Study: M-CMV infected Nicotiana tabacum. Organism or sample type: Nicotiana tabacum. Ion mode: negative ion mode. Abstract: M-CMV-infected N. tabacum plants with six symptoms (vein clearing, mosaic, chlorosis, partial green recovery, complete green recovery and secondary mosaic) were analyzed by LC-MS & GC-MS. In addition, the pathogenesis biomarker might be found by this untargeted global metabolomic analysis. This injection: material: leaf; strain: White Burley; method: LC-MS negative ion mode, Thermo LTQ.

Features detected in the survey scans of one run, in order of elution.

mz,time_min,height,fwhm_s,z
471.2,4.64,4.5e2,5,-
358.3,4.64,4.4e2,11,-
685.0,4.64,4.4e2,9,-
489.2,4.65,3.7e3,2,1
704.8,4.65,8.6e2,3,-
289.0,4.65,6.9e2,3,-
391.3,4.65,6.2e2,11,-
507.1,4.65,6.2e2,3,-
624.3,4.65,5.8e2,7,-
562.4,4.65,5.3e2,4,-
316.0,4.65,4.7e2,17,-
323.3,4.65,2.0e3,3,-
378.6,4.65,8.3e2,12,-
324.4,4.65,8.1e2,2,-
405.1,4.65,8.0e2,4,-
245.0,4.65,7.2e2,15,-
545.3,4.65,5.9e2,4,-
451.1,4.65,5.3e2,5,-
407.2,4.65,5.0e2,3,-
314.3,4.65,5.0e2,9,-
541.0,4.65,4.4e2,14,-
454.9,4.65,4.1e2,2,-
558.8,4.65,4.1e2,5,-
538.4,4.65,4.1e2,5,-
174.2,4.66,2.9e3,2,-
326.2,4.66,9.7e2,5,-
348.7,4.66,9.1e2,16,-
282.2,4.66,6.7e2,5,-
557.1,4.66,5.3e2,3,-
520.7,4.66,5.1e2,6,-
236.2,4.66,4.8e2,19,-
699.0,4.67,1.5e3,2,1
370.5,4.67,1.2e3,7,-
747.4,4.67,8.0e2,2,-
386.7,4.67,6.3e2,3,-
346.5,4.67,5.5e2,9,-
343.3,4.67,5.4e2,8,-
690.4,4.67,5.4e2,6,-
640.9,4.67,4.6e2,8,-
621.2,4.67,4.4e2,3,-
